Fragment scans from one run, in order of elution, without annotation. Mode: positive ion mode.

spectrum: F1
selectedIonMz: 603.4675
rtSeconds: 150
M/Z,height
603.471,1.000
321.210,0.687
585.486,0.025
543.308,0.024
586.430,0.016
568.338,0.016
542.228,0.016
339.223,0.016
$$$$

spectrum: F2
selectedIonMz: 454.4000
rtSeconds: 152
M/Z,height
454.399,1.000
437.374,0.392
240.153,0.284
241.153,0.260
239.150,0.149
419.350,0.103
133.085,0.094
391.358,0.084
413.271,0.073
89.061,0.061
134.090,0.059
177.111,0.029
196.129,0.026
135.090,0.023
178.114,0.019
383.330,0.017
293.225,0.016
91.063,0.015
179.118,0.014
401.347,0.014
90.063,0.013
401.331,0.013
394.208,0.011
88.117,0.010
436.382,0.010
$$$$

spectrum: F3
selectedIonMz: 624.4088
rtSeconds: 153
M/Z,height
624.414,1.000
607.488,0.219
589.459,0.187
562.304,0.127
59.063,0.117
184.079,0.113
571.465,0.057
88.112,0.022
259.013,0.019
88.117,0.017
186.075,0.016
$$$$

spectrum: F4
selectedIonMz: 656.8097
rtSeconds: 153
M/Z,height
639.313,1.000
637.309,0.755
583.250,0.393
656.811,0.284
581.243,0.245
654.333,0.102
582.246,0.099
527.190,0.087
640.314,0.079
525.183,0.056
638.310,0.054
526.182,0.044
584.251,0.031
337.025,0.030
648.301,0.029
393.087,0.020
$$$$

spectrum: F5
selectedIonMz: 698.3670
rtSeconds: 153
M/Z,height
638.311,1.000
582.246,0.228
698.375,0.128
638.161,0.112
637.309,0.100
581.247,0.048
526.183,0.042
594.175,0.022
$$$$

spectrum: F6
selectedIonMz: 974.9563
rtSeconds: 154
M/Z,height
637.304,1.000
974.959,0.805
659.287,0.694
654.335,0.200
581.245,0.127
638.304,0.105
639.310,0.074
966.451,0.057
640.317,0.036
525.184,0.025
657.348,0.022
655.339,0.022
641.324,0.021
$$$$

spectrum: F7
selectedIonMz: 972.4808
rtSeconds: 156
M/Z,height
637.305,1.000
654.333,0.338
972.482,0.271
581.243,0.159
638.312,0.038
525.180,0.028
$$$$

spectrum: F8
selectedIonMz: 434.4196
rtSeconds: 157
M/Z,height
434.420,1.000
88.112,0.991
417.220,0.070
417.335,0.031
120.092,0.031
351.212,0.029
243.289,0.027
416.315,0.027
393.274,0.026
$$$$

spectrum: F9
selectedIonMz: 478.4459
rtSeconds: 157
M/Z,height
478.447,1.000
88.113,0.755
415.354,0.027
443.355,0.027
425.348,0.025
461.292,0.020
460.379,0.018
$$$$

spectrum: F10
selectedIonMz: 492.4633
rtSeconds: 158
M/Z,height
475.296,1.000
363.173,0.815
492.460,0.701
102.130,0.600
419.233,0.548
251.047,0.243
475.377,0.228
307.107,0.217
369.011,0.095
411.092,0.089
457.378,0.082
251.202,0.078
433.285,0.075
325.209,0.069
457.187,0.059
436.166,0.053
391.213,0.052
439.350,0.039
372.243,0.032
475.172,0.029
$$$$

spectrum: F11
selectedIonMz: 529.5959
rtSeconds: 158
M/Z,height
469.239,1.000
493.372,0.684
88.111,0.578
425.175,0.529
133.101,0.355
493.408,0.342
$$$$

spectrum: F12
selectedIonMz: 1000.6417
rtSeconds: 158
M/Z,height
364.342,1.000
1000.636,0.601
347.317,0.450
151.097,0.382
637.302,0.087
659.286,0.059
710.391,0.036
660.290,0.021
$$$$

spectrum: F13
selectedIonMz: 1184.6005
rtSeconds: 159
M/Z,height
531.274,1.000
1184.598,0.502
637.304,0.131
548.300,0.090
397.200,0.056
654.331,0.056
411.180,0.029
119.086,0.027
$$$$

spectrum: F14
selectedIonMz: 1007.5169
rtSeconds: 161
M/Z,height
369.298,1.000
370.301,0.879
371.305,0.445
638.316,0.221
947.532,0.201
616.178,0.136
736.268,0.129
947.626,0.099
553.245,0.087
655.329,0.082
725.415,0.080
371.227,0.078
637.296,0.075
947.379,0.062
660.287,0.061
553.265,0.059
659.291,0.055
724.408,0.048
617.161,0.041
477.327,0.039
737.129,0.039
887.649,0.035
1007.526,0.034
976.433,0.033
976.495,0.033
963.440,0.033
887.677,0.032
477.234,0.031
$$$$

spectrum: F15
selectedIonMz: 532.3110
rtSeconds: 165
M/Z,height
119.086,1.000
120.089,0.394
398.204,0.243
133.065,0.188
412.185,0.154
263.128,0.138
264.131,0.132
397.202,0.077
307.117,0.068
134.068,0.067
411.182,0.062
308.121,0.062
473.302,0.050
236.151,0.039
235.149,0.034
243.100,0.026
244.107,0.025
135.080,0.024
$$$$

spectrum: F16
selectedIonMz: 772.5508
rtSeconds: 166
M/Z,height
242.284,1.000
772.548,0.542
712.383,0.038
737.350,0.033
184.072,0.033
553.251,0.027
$$$$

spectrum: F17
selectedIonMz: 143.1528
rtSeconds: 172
M/Z,height
143.155,1.000
101.109,0.295
59.064,0.193
84.085,0.157
102.094,0.111
60.050,0.038
60.088,0.015
101.073,0.013
58.066,0.012
102.130,0.010
$$$$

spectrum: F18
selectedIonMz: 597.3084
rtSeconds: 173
M/Z,height
597.307,1.000
404.360,0.122
59.064,0.074
562.492,0.064
579.498,0.059
281.246,0.049
455.138,0.045
544.368,0.043
403.361,0.041
317.268,0.033
537.283,0.030
137.059,0.029
561.500,0.016
263.237,0.013
580.497,0.013
219.176,0.013
245.227,0.010
544.472,0.008
138.064,0.008
299.255,0.007
525.473,0.007
595.568,0.006
403.210,0.006
537.255,0.006
$$$$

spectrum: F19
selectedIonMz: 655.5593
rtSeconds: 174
M/Z,height
638.306,1.000
655.562,0.445
582.245,0.331
526.189,0.057
581.244,0.054
59.063,0.034
525.175,0.021
620.300,0.020
$$$$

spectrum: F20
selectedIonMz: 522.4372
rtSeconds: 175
M/Z,height
522.436,1.000
505.426,0.700
469.405,0.432
487.411,0.315
504.339,0.099
504.411,0.099
439.282,0.065
393.296,0.061
184.076,0.056
237.171,0.053
371.294,0.033
229.193,0.029
505.372,0.026
504.429,0.026
277.221,0.026
265.219,0.025
259.174,0.025
451.399,0.025
451.417,0.025
247.211,0.024
435.283,0.024
240.231,0.024
233.198,0.024
121.100,0.023
145.111,0.023
391.348,0.023
367.293,0.022
159.114,0.022
$$$$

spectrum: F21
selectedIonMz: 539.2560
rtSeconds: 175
M/Z,height
539.257,1.000
159.079,0.193
522.426,0.187
483.188,0.105
175.015,0.063
231.081,0.061
373.095,0.042
131.087,0.041
355.068,0.041
356.079,0.037
504.404,0.034
253.124,0.030
357.067,0.029
389.158,0.025
107.048,0.024
350.319,0.024
223.177,0.023
521.431,0.023
131.052,0.021
521.362,0.021
133.065,0.018
521.375,0.016
479.187,0.016
458.403,0.015
141.074,0.015
371.086,0.014
483.145,0.012
121.068,0.010
$$$$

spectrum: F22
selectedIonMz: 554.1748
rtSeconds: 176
M/Z,height
371.102,1.000
355.070,0.675
223.063,0.261
281.051,0.215
266.999,0.177
537.149,0.100
207.033,0.093
554.170,0.084
519.140,0.061
297.083,0.058
341.018,0.036
420.187,0.035
445.118,0.024
429.088,0.020
$$$$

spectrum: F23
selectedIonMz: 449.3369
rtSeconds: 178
M/Z,height
449.338,1.000
59.063,0.550
413.339,0.146
414.338,0.140
431.400,0.100
432.315,0.057
366.183,0.052
279.138,0.034
102.131,0.028
413.303,0.014
367.296,0.013
$$$$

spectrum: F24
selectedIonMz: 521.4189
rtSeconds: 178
M/Z,height
521.424,1.000
503.407,0.285
504.408,0.276
349.313,0.175
461.337,0.123
223.173,0.077
349.296,0.075
359.292,0.065
486.409,0.063
147.065,0.056
184.068,0.054
97.099,0.042
459.147,0.037
392.289,0.034
468.376,0.025
450.384,0.024
155.102,0.021
281.053,0.019
255.286,0.018
239.147,0.018
89.114,0.016
181.128,0.015
255.804,0.014
59.067,0.013
128.953,0.013
503.433,0.013
407.311,0.012
88.110,0.011
$$$$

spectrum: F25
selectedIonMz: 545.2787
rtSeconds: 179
M/Z,height
435.169,1.000
545.279,0.519
229.002,0.320
183.041,0.135
379.106,0.097
165.029,0.029
$$$$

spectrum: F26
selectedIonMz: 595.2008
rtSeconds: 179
M/Z,height
595.203,1.000
560.474,0.507
59.063,0.244
578.484,0.187
559.469,0.123
577.485,0.078
578.504,0.055
542.480,0.046
524.473,0.045
392.363,0.039
559.492,0.031
315.248,0.029
164.924,0.023
466.370,0.021
422.336,0.020
191.171,0.018
560.506,0.015
551.270,0.015
437.398,0.014
406.376,0.013
542.450,0.011
297.239,0.011
524.445,0.011
$$$$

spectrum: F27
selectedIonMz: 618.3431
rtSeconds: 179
M/Z,height
88.114,1.000
531.271,0.104
559.173,0.058
$$$$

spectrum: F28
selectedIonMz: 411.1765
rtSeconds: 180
M/Z,height
411.181,1.000
133.065,0.468
324.215,0.351
88.114,0.224
394.321,0.194
350.993,0.183
59.062,0.150
394.271,0.145
197.141,0.137
226.123,0.110
152.029,0.060
350.909,0.046
215.103,0.036
79.056,0.022
$$$$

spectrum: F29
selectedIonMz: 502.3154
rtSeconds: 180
M/Z,height
502.313,1.000
88.114,0.388
351.192,0.325
370.350,0.314
183.121,0.071
133.067,0.066
485.340,0.055
171.119,0.054
157.103,0.051
135.081,0.048
133.059,0.041
382.258,0.040
289.192,0.039
485.260,0.034
100.114,0.031
183.104,0.028
201.125,0.025
201.140,0.022
415.235,0.021
168.092,0.020
333.180,0.019
311.251,0.018
133.082,0.018
244.218,0.016
217.194,0.015
173.135,0.013
155.104,0.013
335.204,0.009
$$$$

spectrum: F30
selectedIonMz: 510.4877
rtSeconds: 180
M/Z,height
493.405,1.000
510.491,0.772
88.114,0.309
184.072,0.178
133.085,0.145
475.412,0.143
492.354,0.115
177.114,0.086
283.175,0.086
299.297,0.077
89.059,0.075
457.365,0.063
406.259,0.060
376.275,0.057
343.324,0.055
104.110,0.052
85.103,0.048
223.139,0.044
177.106,0.034
127.142,0.025
221.139,0.022
$$$$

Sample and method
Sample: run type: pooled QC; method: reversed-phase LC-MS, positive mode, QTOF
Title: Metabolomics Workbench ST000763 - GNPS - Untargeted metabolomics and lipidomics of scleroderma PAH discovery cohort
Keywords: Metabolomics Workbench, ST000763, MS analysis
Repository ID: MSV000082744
